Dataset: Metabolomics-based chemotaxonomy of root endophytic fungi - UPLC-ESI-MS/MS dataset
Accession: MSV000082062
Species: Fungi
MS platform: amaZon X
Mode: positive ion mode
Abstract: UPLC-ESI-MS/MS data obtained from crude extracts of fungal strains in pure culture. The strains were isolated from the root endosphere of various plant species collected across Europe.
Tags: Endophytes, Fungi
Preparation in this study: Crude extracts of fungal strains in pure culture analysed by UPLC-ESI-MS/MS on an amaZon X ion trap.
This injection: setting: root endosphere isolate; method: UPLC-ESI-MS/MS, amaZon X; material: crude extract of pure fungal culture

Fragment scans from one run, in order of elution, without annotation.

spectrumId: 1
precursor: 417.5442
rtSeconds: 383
mz_values: [126.0531, 130.1154, 143.1152, 145.1077, 146.9619, 159.0832, 168.1469, 171.1195, 186.0218, 188.0843, 211.1782, 215.1153, 253.1544, 254.1670, 264.2717, 287.1781, 297.2092, 343.0844, 351.9413, 397.1850, 398.3316, 399.2987]
intensity_values: [5, 22, 5, 7, 13, 38, 7, 7, 10, 7, 5, 5, 5, 8, 5, 5, 9, 8, 4, 10, 100, 57]

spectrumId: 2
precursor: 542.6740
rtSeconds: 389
mz_values: [366.3550, 380.2963, 381.3225, 398.3977, 440.3218, 441.3363, 442.3676]
intensity_values: [3, 14, 9, 2, 100, 30, 4]

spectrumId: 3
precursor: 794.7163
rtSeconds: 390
mz_values: [314.1393, 315.1194, 340.0574, 481.1769, 482.1915, 524.2374, 525.2242, 584.2642, 774.3262, 776.3994, 777.3085, 778.2762, 778.3976]
intensity_values: [100, 15, 5, 11, 4, 52, 8, 4, 3, 25, 7, 8, 3]

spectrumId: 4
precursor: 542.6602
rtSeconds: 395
mz_values: [366.2987, 380.3231, 381.2706, 381.4532, 382.3416, 398.2505, 440.3225, 441.3100, 442.2947, 527.0852]
intensity_values: [3, 12, 4, 2, 3, 3, 100, 24, 5, 2]

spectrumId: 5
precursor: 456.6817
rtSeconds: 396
mz_values: [394.3320, 396.2833, 397.2575, 398.3018, 437.1605, 439.2022, 440.2409]
intensity_values: [3, 89, 22, 100, 3, 4, 3]

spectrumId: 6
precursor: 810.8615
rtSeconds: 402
mz_values: [308.1918, 312.1436, 330.1518, 338.1987, 339.1455, 421.2299, 422.3127, 427.2094, 428.2438, 435.2754, 463.2493, 522.3464, 523.2725, 540.2697, 541.2483, 542.3036, 673.3263, 691.4168, 704.4220, 792.4097, 793.3693, 794.3723]
intensity_values: [3, 4, 10, 6, 3, 10, 4, 55, 10, 5, 4, 4, 3, 57, 15, 3, 4, 3, 3, 100, 44, 8]

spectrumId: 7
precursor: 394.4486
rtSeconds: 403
mz_values: [125.9996, 137.0552, 145.0681, 149.9994, 157.0310, 166.1293, 171.0857, 173.0478, 211.1665, 232.9908, 267.2793, 268.2648, 285.0554, 345.0219, 357.1159, 364.1629, 378.0660, 378.3366, 379.2781, 380.2667, 384.2679, 392.1907]
intensity_values: [27, 24, 26, 46, 40, 67, 51, 72, 31, 30, 28, 26, 25, 26, 52, 37, 39, 31, 100, 38, 25, 30]

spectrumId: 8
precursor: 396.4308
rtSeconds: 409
mz_values: [121.1086, 133.0491, 143.0174, 145.0281, 157.0970, 157.9905, 159.1379, 163.0219, 166.1460, 169.1467, 172.8967, 175.0465, 204.1176, 207.1781, 269.1490, 300.8038, 366.2937, 380.2024, 380.3914, 381.3050, 382.2977, 394.2678]
intensity_values: [22, 32, 23, 44, 16, 37, 32, 16, 24, 16, 20, 22, 26, 17, 36, 18, 17, 32, 25, 100, 71, 34]

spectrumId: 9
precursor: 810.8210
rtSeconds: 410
mz_values: [330.0694, 360.1577, 427.2115, 428.2669, 435.1481, 523.2797, 540.2731, 540.4954, 673.2344, 674.6740, 675.2203, 675.6895, 716.3045, 774.1475, 774.3582, 775.3615, 792.3410, 792.4846, 793.4026, 794.4791, 800.7145, 801.1524]
intensity_values: [12, 17, 50, 16, 16, 11, 62, 13, 13, 43, 30, 24, 10, 14, 16, 25, 100, 13, 28, 19, 45, 12]

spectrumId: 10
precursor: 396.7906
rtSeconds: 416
mz_values: [126.0884, 142.0386, 145.0560, 157.0192, 157.1321, 159.1076, 169.1250, 173.0619, 185.1994, 197.0664, 208.9919, 224.2733, 244.2405, 253.1320, 324.1809, 326.2496, 327.2791, 361.1986, 381.2905, 382.1809, 382.4480, 383.1967]
intensity_values: [38, 35, 30, 64, 22, 28, 22, 33, 97, 28, 21, 26, 18, 66, 26, 32, 61, 29, 100, 89, 27, 20]

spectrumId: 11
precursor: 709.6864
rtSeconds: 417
mz_values: [324.1166, 326.1568, 338.2174, 439.2638, 440.2452, 527.2345, 528.3582, 576.2672, 577.2732, 691.3312, 692.3102, 693.3187]
intensity_values: [4, 5, 3, 21, 4, 7, 5, 9, 4, 100, 34, 6]

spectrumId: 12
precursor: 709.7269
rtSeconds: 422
mz_values: [211.0872, 229.1145, 324.1544, 325.2324, 326.1721, 338.1823, 339.1696, 356.1307, 439.2460, 440.2464, 441.2377, 576.2748, 577.2916, 594.2429, 595.2399, 691.3143, 692.3325, 693.3326]
intensity_values: [7, 11, 23, 8, 11, 3, 2, 4, 100, 22, 2, 8, 2, 10, 2, 65, 24, 4]

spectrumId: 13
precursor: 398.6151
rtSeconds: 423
mz_values: [128.9382, 142.1341, 145.1159, 147.0983, 154.9461, 157.1316, 159.0196, 163.0844, 166.1157, 173.0519, 175.0767, 183.0532, 199.0844, 210.0843, 244.2273, 253.1197, 255.1406, 259.1156, 272.1156, 327.1608, 375.6807, 382.0221]
intensity_values: [30, 92, 47, 98, 68, 31, 33, 62, 41, 26, 21, 31, 34, 48, 41, 100, 66, 36, 50, 67, 30, 25]

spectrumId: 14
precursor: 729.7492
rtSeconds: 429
mz_values: [263.1234, 264.0525, 294.1841, 324.1051, 325.1631, 342.1634, 343.1375, 360.1544, 361.1063, 362.0666, 421.2409, 422.1545, 449.1662, 459.2208, 460.2078, 461.2283, 547.1630, 618.5141, 711.3136, 712.3154, 713.2946]
intensity_values: [31, 5, 3, 9, 3, 11, 2, 77, 18, 2, 6, 4, 2, 100, 20, 7, 3, 3, 73, 28, 7]

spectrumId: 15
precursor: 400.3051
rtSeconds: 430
mz_values: [119.0936, 126.1205, 131.0638, 135.1507, 143.0886, 145.1158, 147.0828, 159.0971, 161.1433, 163.1474, 171.0573, 173.1086, 185.1197, 199.1192, 213.2087, 255.1617, 256.1934, 382.1584, 383.3125, 396.3067, 397.2632, 398.2852]
intensity_values: [11, 14, 17, 6, 6, 18, 28, 30, 28, 7, 7, 31, 8, 16, 8, 49, 10, 8, 6, 100, 36, 54]

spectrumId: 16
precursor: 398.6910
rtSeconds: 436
mz_values: [117.0552, 126.1467, 127.0668, 129.1162, 131.0633, 142.9907, 145.0484, 147.1074, 149.1744, 159.0747, 161.0859, 168.9533, 171.0740, 173.0517, 211.0303, 213.1064, 225.1170, 253.1285, 254.1102, 271.1425, 382.1964, 396.2607]
intensity_values: [11, 31, 11, 9, 17, 9, 15, 28, 11, 24, 100, 10, 8, 9, 12, 23, 12, 52, 9, 30, 19, 13]

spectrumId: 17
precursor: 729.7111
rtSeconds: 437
mz_values: [263.0931, 264.0035, 324.2900, 342.0562, 360.1443, 361.1930, 449.1998, 459.1958, 460.2708, 557.1737, 558.3380, 583.1397, 585.1313, 592.6488, 593.6724, 638.9594, 681.8451, 710.1573, 711.3334, 712.3318, 713.3597, 719.2697]
intensity_values: [24, 6, 7, 8, 66, 16, 6, 76, 13, 8, 7, 5, 9, 6, 8, 5, 7, 15, 100, 46, 10, 7]

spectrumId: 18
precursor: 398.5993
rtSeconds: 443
mz_values: [128.9790, 144.0843, 149.1067, 157.1411, 159.0900, 161.1070, 163.0807, 171.0531, 173.0697, 185.0655, 213.0250, 253.0975, 267.1398, 271.1252, 335.2212, 337.1485, 340.2407, 365.1474, 379.1273, 380.2225, 381.1369, 396.2679]
intensity_values: [11, 9, 8, 8, 9, 57, 9, 8, 7, 7, 7, 15, 7, 17, 6, 8, 7, 9, 16, 8, 14, 100]

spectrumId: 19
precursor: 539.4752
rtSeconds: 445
mz_values: [226.1538, 227.1637, 265.0846, 333.0259, 394.2793, 395.2502, 396.3297, 422.2882, 424.2533, 440.3317, 491.3972, 492.3675, 493.3372, 494.3311, 495.3213, 507.1204, 508.1223, 520.1935, 521.1249, 521.2729, 522.2388, 523.1876]
intensity_values: [5, 4, 3, 3, 5, 3, 30, 5, 3, 12, 7, 64, 100, 38, 58, 3, 3, 25, 9, 5, 10, 5]

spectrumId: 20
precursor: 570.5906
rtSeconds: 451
mz_values: [213.1141, 227.1362, 271.1025, 281.2271, 326.1609, 340.2981, 383.1481, 406.9031, 407.2571, 408.2579, 411.2760, 412.2978, 422.1381, 436.2421, 439.2835, 440.2488, 507.1495, 551.2305, 552.2410, 553.2731, 554.2200, 559.7579]
intensity_values: [20, 29, 23, 19, 100, 16, 24, 19, 83, 46, 88, 26, 20, 35, 45, 31, 25, 26, 41, 34, 45, 24]

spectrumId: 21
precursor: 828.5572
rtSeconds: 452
mz_values: [263.1097, 360.1499, 361.0982, 556.2502, 558.2893, 559.2336, 560.2312, 583.3286, 628.1801, 630.2040, 690.7670, 691.2430, 691.7357, 692.1954, 725.3284, 731.2026, 808.1384, 808.4530, 809.4028, 810.3380, 811.2818, 816.3312]
intensity_values: [9, 100, 9, 6, 27, 10, 6, 9, 7, 11, 6, 9, 6, 6, 6, 6, 7, 11, 12, 32, 10, 6]

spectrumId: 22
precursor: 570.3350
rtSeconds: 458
mz_values: [265.0003, 267.1342, 269.0781, 326.1598, 389.2312, 394.3271, 407.2173, 408.1960, 408.3576, 409.2592, 410.3055, 411.2844, 426.3352, 439.2889, 509.3029, 510.3053, 525.2799, 543.5096, 551.2656, 552.1827, 553.2054, 554.2626]
intensity_values: [6, 21, 8, 23, 10, 8, 100, 28, 6, 21, 9, 14, 8, 12, 52, 11, 9, 6, 6, 21, 16, 10]

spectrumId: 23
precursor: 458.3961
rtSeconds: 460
mz_values: [215.1368, 271.0717, 283.1612, 317.1008, 333.1515, 392.2771, 393.2051, 398.2994, 399.3259, 402.7456, 403.2402, 405.2283, 411.2669, 413.1931, 421.2156, 422.2206, 423.2511, 427.3038, 438.3737, 439.2167, 440.2018, 441.2552]
intensity_values: [10, 11, 14, 9, 22, 32, 15, 81, 25, 12, 20, 25, 10, 9, 39, 27, 57, 13, 13, 100, 46, 89]

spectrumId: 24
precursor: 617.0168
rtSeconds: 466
mz_values: [360.1397, 435.2172, 453.2553, 454.2359, 455.2515, 456.2776, 470.7094, 471.2028, 479.7249, 480.2119, 495.1313, 505.2933, 506.2907, 508.2231, 555.2550, 593.4594, 597.2155, 598.2769, 599.2823, 600.2905, 606.6855, 615.2574]
intensity_values: [5, 6, 100, 27, 23, 7, 7, 7, 12, 8, 6, 15, 6, 6, 9, 5, 10, 6, 30, 13, 4, 6]

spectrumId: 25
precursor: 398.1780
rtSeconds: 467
mz_values: [131.0442, 161.1333, 205.0774, 211.0495, 225.1246, 245.1199, 254.2178, 255.0791, 267.1109, 272.2045, 285.1299, 310.0607, 324.1556, 327.2248, 352.1799, 369.2612, 371.2733, 378.2010, 379.1862, 380.1797, 381.2024, 396.2925]
intensity_values: [16, 9, 12, 11, 10, 10, 19, 10, 16, 18, 9, 10, 10, 14, 13, 9, 8, 42, 44, 21, 10, 100]

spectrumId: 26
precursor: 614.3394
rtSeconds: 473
mz_values: [229.0851, 271.0939, 343.7335, 405.1277, 415.2499, 421.1811, 451.2876, 452.3335, 453.2816, 469.7166, 470.1986, 478.6729, 479.1747, 504.3253, 505.1994, 506.2980, 557.7118, 595.2061, 596.2374, 597.2683, 604.6525, 605.2430]
intensity_values: [16, 13, 5, 6, 6, 5, 100, 20, 11, 52, 26, 43, 24, 5, 5, 11, 7, 8, 16, 6, 9, 10]

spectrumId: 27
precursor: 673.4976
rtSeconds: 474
mz_values: [467.3282, 468.2842, 473.2387, 479.2549, 509.2263, 510.3171, 511.3191, 512.3324, 513.3582, 528.7048, 537.6812, 538.2048, 614.9869, 629.3335, 637.1987, 653.2751, 654.0584, 655.2711, 656.2442, 657.2953, 659.1371, 663.1587]
intensity_values: [59, 15, 9, 7, 13, 9, 26, 14, 7, 10, 27, 12, 7, 13, 7, 9, 14, 35, 19, 100, 7, 6]

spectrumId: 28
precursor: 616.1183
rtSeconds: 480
mz_values: [229.1165, 271.0710, 341.0687, 369.0923, 451.2365, 452.2993, 453.2067, 461.1764, 462.1040, 469.7081, 470.1895, 470.6744, 478.6853, 479.1736, 479.6978, 480.1796, 503.2022, 504.1978, 506.3148, 521.1631, 522.2072, 599.2567]
intensity_values: [25, 14, 29, 51, 14, 58, 16, 21, 11, 28, 74, 16, 35, 100, 17, 23, 30, 14, 11, 92, 19, 11]

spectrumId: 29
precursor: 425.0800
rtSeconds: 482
mz_values: [173.1060, 211.0955, 215.1343, 253.1819, 281.1667, 283.1533, 309.1538, 311.1273, 337.2003, 353.1769, 355.1851, 377.3104, 379.2753, 387.2954, 389.2255, 395.2982, 397.2727, 398.2268, 405.2394, 406.2285, 407.2435, 408.2253]
intensity_values: [8, 8, 8, 8, 12, 31, 9, 11, 9, 8, 13, 13, 12, 10, 22, 9, 11, 13, 57, 17, 100, 39]

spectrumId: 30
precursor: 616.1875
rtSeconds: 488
mz_values: [229.0724, 435.2519, 436.3147, 452.3182, 453.2831, 455.3034, 470.1594, 479.2101, 480.1537, 481.2209, 503.1711, 504.2348, 506.3142, 508.2285, 521.1929, 579.3101, 586.1954, 596.2395, 597.1700, 598.1749, 598.3550, 599.2538]
intensity_values: [10, 100, 26, 15, 43, 11, 12, 22, 16, 12, 10, 10, 36, 16, 11, 11, 9, 24, 37, 22, 16, 24]

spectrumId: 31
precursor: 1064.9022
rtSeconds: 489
mz_values: [314.1370, 481.2364, 523.2388, 524.2534, 525.2764, 584.2132, 585.2634, 758.3451, 775.2914, 776.3762, 777.4195, 791.3643, 792.3118, 793.3971, 794.3447, 795.3831, 1028.4545, 1029.4585, 1044.4197, 1045.4829, 1046.4399, 1047.5447]
intensity_values: [52, 10, 10, 43, 8, 56, 14, 16, 5, 35, 10, 12, 7, 12, 100, 23, 12, 6, 6, 15, 40, 21]

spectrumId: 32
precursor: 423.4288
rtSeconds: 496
mz_values: [165.0442, 173.0620, 211.0828, 267.1329, 269.2112, 291.1035, 295.0404, 299.1748, 305.7717, 311.0879, 325.0697, 351.1453, 352.0088, 363.1721, 369.1733, 371.0403, 380.2570, 389.2094, 393.2720, 404.1937, 405.2090, 407.2405]
intensity_values: [24, 22, 20, 27, 31, 25, 31, 25, 25, 20, 44, 60, 22, 27, 33, 24, 21, 27, 27, 71, 100, 78]

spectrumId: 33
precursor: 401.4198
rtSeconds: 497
mz_values: [111.0641, 129.0432, 147.0817, 162.9935, 183.0890, 184.9907, 201.0455, 202.0694, 225.0250, 255.0713, 311.0691, 312.0590, 323.1359, 328.2944, 329.0811, 329.8990, 346.9539, 366.2635, 382.3978, 383.1143, 384.2496, 399.2682]
intensity_values: [4, 6, 2, 3, 16, 4, 100, 12, 2, 7, 31, 4, 3, 3, 24, 7, 3, 9, 9, 26, 28, 6]

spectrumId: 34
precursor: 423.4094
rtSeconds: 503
mz_values: [165.1194, 215.1336, 227.0436, 228.9050, 229.1174, 241.0982, 263.0992, 271.1125, 279.1898, 281.1457, 291.1893, 311.1656, 324.2723, 353.1387, 364.2771, 379.2372, 394.1420, 403.2971, 404.2013, 405.2354, 406.2193, 407.1601]
intensity_values: [14, 10, 11, 11, 23, 10, 11, 27, 16, 17, 10, 13, 10, 13, 13, 10, 19, 13, 54, 100, 35, 18]

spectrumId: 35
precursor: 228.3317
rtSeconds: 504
mz_values: [126.9575, 155.0106, 171.8954, 172.1501, 184.0170, 185.0803, 186.8675, 191.0217, 199.1465, 207.9774, 208.9346]
intensity_values: [20, 74, 19, 52, 13, 100, 29, 53, 78, 61, 50]

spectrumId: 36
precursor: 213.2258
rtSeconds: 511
mz_values: [102.8969, 135.0368, 141.0844, 153.0530, 195.0531]
intensity_values: [6, 100, 27, 10, 28]

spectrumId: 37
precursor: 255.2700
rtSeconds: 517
mz_values: [123.0833, 135.0481, 137.0794, 199.0201, 213.0510, 214.0467, 239.0440]
intensity_values: [4, 10, 2, 3, 100, 4, 25]

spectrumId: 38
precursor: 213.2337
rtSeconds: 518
mz_values: [135.0790, 155.0219, 168.0530, 171.0220, 175.0219, 183.0815, 193.1788, 195.9280]
intensity_values: [100, 8, 33, 12, 16, 22, 37, 30]

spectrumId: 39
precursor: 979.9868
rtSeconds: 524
mz_values: [324.1949, 421.1940, 435.2590, 437.2251, 439.2469, 440.2800, 576.2148, 594.2468, 595.2315, 663.3201, 673.3177, 691.3461, 692.3644, 707.3267, 709.3354, 709.9418, 710.3377, 943.4270, 944.4507, 959.3985, 961.4789, 962.4696]
intensity_values: [11, 4, 4, 3, 68, 11, 8, 10, 5, 3, 3, 52, 23, 3, 100, 3, 23, 5, 4, 3, 38, 21]

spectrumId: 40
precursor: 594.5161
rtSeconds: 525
mz_values: [271.0881, 323.1758, 325.2374, 352.2187, 367.0400, 370.2472, 371.2286, 448.1502, 449.1586, 458.2237, 461.2530, 481.1955, 487.1863, 532.1797, 537.8658, 559.2661, 564.2626, 575.2635, 576.2433, 577.2615, 578.2343, 584.3300]
intensity_values: [3, 3, 4, 3, 3, 100, 20, 4, 4, 5, 2, 3, 3, 3, 3, 3, 2, 9, 13, 23, 7, 3]

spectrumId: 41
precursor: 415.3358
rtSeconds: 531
mz_values: [119.1098, 120.1172, 127.0024, 133.0815, 242.9379, 244.0776, 246.9457, 259.0133, 262.0947, 277.0722, 279.0519, 295.0700, 312.2386, 324.1021, 354.0620, 370.1395, 371.1385, 372.9629, 395.2216, 396.2327, 397.2831, 398.1008]
intensity_values: [100, 12, 16, 19, 25, 12, 13, 10, 10, 12, 14, 43, 12, 8, 9, 15, 10, 9, 19, 30, 48, 12]

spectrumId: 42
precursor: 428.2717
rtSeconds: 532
mz_values: [172.2002, 211.1189, 227.0277, 256.9839, 269.1151, 270.0778, 283.1305, 285.2164, 316.2066, 340.2374, 366.2767, 380.2768, 381.2694, 382.3028, 391.2682, 392.2459, 396.2355, 398.2677, 408.2481, 409.2860, 410.3311, 411.3461]
intensity_values: [8, 8, 15, 10, 18, 10, 8, 9, 11, 10, 15, 12, 11, 40, 23, 7, 13, 8, 95, 84, 100, 35]

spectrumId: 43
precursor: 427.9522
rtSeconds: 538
mz_values: [159.0545, 160.0730, 205.0899, 216.0994, 225.0365, 230.0990, 258.0821, 285.2387, 340.1985, 366.1785, 366.9578, 368.2242, 382.2709, 383.2677, 390.2669, 398.2661, 400.2993, 401.2781, 408.2076, 409.2055, 410.3473, 411.3045]
intensity_values: [4, 7, 4, 4, 3, 6, 22, 5, 4, 4, 3, 4, 4, 4, 7, 9, 26, 8, 100, 35, 18, 10]

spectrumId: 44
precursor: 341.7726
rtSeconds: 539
mz_values: [155.0587, 165.0355, 181.1285, 184.1831, 185.1796, 186.2114, 187.1837, 189.0214, 200.1820, 201.1777, 202.1932, 227.0803, 235.1833, 244.9914, 253.9605, 286.1154, 295.9599, 311.1956, 311.8030, 313.0463, 323.1182, 323.9947]
intensity_values: [4, 6, 10, 26, 4, 83, 12, 5, 100, 26, 4, 6, 4, 7, 5, 4, 5, 7, 4, 5, 22, 8]

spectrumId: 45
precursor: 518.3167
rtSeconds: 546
mz_values: [184.0626, 185.0141, 498.3291, 499.1634, 500.2650, 501.3159, 502.2806]
intensity_values: [100, 5, 3, 4, 78, 26, 3]

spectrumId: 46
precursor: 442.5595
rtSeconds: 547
mz_values: [199.0527, 227.0729, 228.0827, 229.0444, 230.0307, 260.2905, 265.1206, 268.2523, 269.0621, 270.0639, 271.0875, 272.0984, 380.2600, 422.3002, 423.3023, 424.3137, 425.3210, 426.3115]
intensity_values: [5, 49, 8, 54, 8, 3, 6, 6, 10, 3, 100, 16, 5, 16, 11, 80, 32, 5]

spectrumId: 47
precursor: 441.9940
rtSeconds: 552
mz_values: [172.2234, 199.0115, 226.0612, 227.0376, 228.0482, 229.0734, 241.0840, 260.2152, 261.2330, 269.0800, 270.0679, 271.1142, 380.2632, 381.2718, 422.2961, 423.3375, 424.3070, 425.2938]
intensity_values: [27, 5, 2, 40, 6, 7, 8, 81, 15, 14, 3, 22, 25, 10, 41, 13, 100, 29]

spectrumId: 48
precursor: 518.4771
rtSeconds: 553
mz_values: [184.0106, 388.0479, 428.0892, 449.0953, 453.2696, 454.3540, 455.9357, 464.1919, 474.2599, 477.2173, 481.2872, 482.2323, 482.7149, 483.3313, 484.2429, 486.2327, 487.4406, 488.2481, 499.2421, 500.2514, 501.3133, 502.2793]
intensity_values: [30, 4, 5, 5, 9, 7, 5, 10, 4, 6, 6, 6, 4, 5, 6, 4, 6, 5, 31, 100, 32, 14]

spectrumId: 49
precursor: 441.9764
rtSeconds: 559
mz_values: [172.2032, 173.1645, 199.0138, 227.0233, 228.0403, 229.1010, 230.0210, 241.1744, 260.2267, 261.2064, 269.0444, 270.1541, 271.1050, 320.2344, 379.2518, 380.2508, 381.2664, 407.1677, 422.3006, 423.3011, 424.2710, 425.3195]
intensity_values: [41, 3, 5, 39, 4, 14, 3, 5, 65, 10, 20, 3, 10, 5, 4, 30, 7, 3, 35, 17, 100, 30]

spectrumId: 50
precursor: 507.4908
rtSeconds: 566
mz_values: [199.1277, 241.1053, 242.0925, 255.1243, 313.0768, 314.1028, 327.1123, 339.1389, 345.0283, 355.1517, 356.1473, 387.1434, 388.1375, 415.1421, 416.1484, 417.1093, 423.1282, 429.1417, 430.1818, 447.2001, 465.1707, 466.1647]
intensity_values: [8, 66, 13, 7, 38, 17, 12, 10, 8, 100, 31, 36, 9, 23, 24, 6, 16, 56, 18, 7, 77, 33]

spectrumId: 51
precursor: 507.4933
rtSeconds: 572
mz_values: [235.0606, 241.0819, 242.0699, 313.1426, 314.0974, 327.0987, 355.1348, 356.1151, 357.1697, 374.1059, 387.1323, 388.1401, 415.1873, 416.1674, 417.1193, 423.1341, 429.1997, 430.1972, 464.1343, 465.1153, 466.1273, 489.1760]
intensity_values: [8, 65, 12, 49, 10, 11, 100, 23, 7, 9, 36, 13, 19, 22, 8, 16, 76, 19, 14, 72, 31, 7]

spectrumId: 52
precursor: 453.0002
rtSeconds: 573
mz_values: [164.0718, 178.0262, 192.0826, 193.0286, 206.0991, 211.0547, 220.0347, 220.9956, 234.1363, 280.1138, 281.1025, 282.1264, 283.1212, 298.1020, 299.0906, 304.1988, 305.1929, 346.3092, 361.2281, 434.2747, 435.3091, 436.2818]
intensity_values: [8, 23, 9, 9, 12, 10, 45, 15, 9, 38, 27, 31, 7, 31, 11, 8, 8, 15, 15, 100, 27, 61]

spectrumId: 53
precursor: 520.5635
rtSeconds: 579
mz_values: [184.0578, 184.9871, 477.0975, 502.2570, 503.2648, 504.2293]
intensity_values: [100, 4, 2, 86, 25, 5]

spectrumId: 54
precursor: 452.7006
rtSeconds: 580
mz_values: [183.0573, 205.0483, 206.0114, 207.0607, 211.0203, 220.0422, 226.9603, 260.2371, 280.0721, 282.0809, 283.1225, 298.0849, 334.3481, 346.2260, 382.2077, 408.2556, 410.2935, 417.2692, 423.3038, 434.2776, 435.2565, 436.3108]
intensity_values: [5, 5, 5, 7, 4, 14, 7, 8, 8, 13, 5, 19, 5, 5, 5, 6, 7, 5, 4, 43, 17, 100]

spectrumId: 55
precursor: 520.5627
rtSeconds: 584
mz_values: [184.0489, 185.0364, 315.2031, 340.0603, 342.2438, 343.2647, 348.0378, 365.0170, 369.2084, 382.1368, 429.1477, 430.1514, 451.2513, 461.2006, 473.0575, 477.1697, 478.1093, 479.1028, 493.0892, 502.2888, 503.2114, 504.2101]
intensity_values: [100, 7, 8, 7, 21, 8, 11, 13, 7, 5, 7, 6, 12, 14, 9, 8, 9, 16, 9, 84, 75, 9]

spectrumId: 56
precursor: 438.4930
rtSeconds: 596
mz_values: [225.0608, 267.0822, 268.0764]
intensity_values: [12, 100, 21]

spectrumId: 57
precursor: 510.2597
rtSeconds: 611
mz_values: [172.2233, 213.0341, 237.0728, 238.0679, 255.0594, 256.2273, 279.0702, 280.1299, 315.1191, 339.0891, 343.1359, 357.1144, 358.0286, 431.1747, 467.1554, 491.2554]
intensity_values: [2, 4, 72, 11, 9, 2, 100, 16, 4, 2, 4, 9, 2, 4, 4, 3]

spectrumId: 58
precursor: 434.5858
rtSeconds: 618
mz_values: [249.9964, 264.0212, 265.0515, 278.1509, 279.1100, 280.1018, 281.0962, 404.2476, 418.2294]
intensity_values: [14, 11, 6, 2, 2, 100, 21, 3, 5]

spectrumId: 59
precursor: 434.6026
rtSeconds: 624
mz_values: [250.0526, 251.0263, 257.0784, 264.0430, 265.0520, 266.0651, 278.0731, 279.0933, 280.0664, 281.0781, 282.0673, 333.1179, 375.2505, 387.1679, 391.1090, 404.2382, 406.4503, 415.2984, 416.0824, 417.2257, 418.2192, 425.8184]
intensity_values: [16, 5, 2, 8, 8, 3, 4, 5, 100, 22, 3, 3, 3, 2, 4, 3, 2, 3, 3, 8, 8, 3]

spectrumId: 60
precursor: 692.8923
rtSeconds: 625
mz_values: [341.1090, 346.3217, 369.1119, 401.1709, 413.1181, 419.1039, 437.1555, 450.3086, 452.3460, 461.2186, 479.0808, 503.1803, 505.1972, 521.1907, 522.1172, 556.1229, 571.4185, 673.2195, 674.3096, 675.2245, 675.4009, 676.3478]
intensity_values: [13, 19, 17, 19, 16, 13, 17, 43, 100, 16, 18, 12, 17, 62, 13, 12, 15, 25, 47, 28, 16, 46]

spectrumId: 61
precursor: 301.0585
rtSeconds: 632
mz_values: [104.9595, 134.9907, 138.1401, 158.0221, 186.1431, 187.0967, 189.0123, 243.2219, 245.0098, 253.1911, 253.9046, 256.2425, 262.9428, 263.1833, 264.9911, 271.3343, 281.0802, 282.1002, 282.2760, 283.0059, 283.2337, 289.9283]
intensity_values: [10, 10, 16, 9, 8, 11, 11, 14, 32, 10, 22, 11, 9, 17, 9, 20, 54, 100, 20, 11, 11, 14]

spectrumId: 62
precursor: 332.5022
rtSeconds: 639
mz_values: [189.1241, 192.1735, 215.1886, 240.2327, 241.2810, 243.1528, 253.1150, 271.1773, 272.1955, 313.1717, 314.1548, 330.2894]
intensity_values: [3, 4, 3, 100, 23, 2, 5, 17, 4, 6, 5, 2]

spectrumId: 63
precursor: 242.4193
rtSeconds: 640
mz_values: [116.0494, 123.0228, 129.1449, 130.1099, 145.0782, 149.1776, 153.1775, 158.0508, 158.9895, 171.0703, 172.0334, 177.0212, 185.1114, 185.9901, 218.9550, 231.8031]
intensity_values: [30, 100, 8, 5, 10, 16, 10, 10, 6, 29, 79, 14, 8, 24, 4, 24]
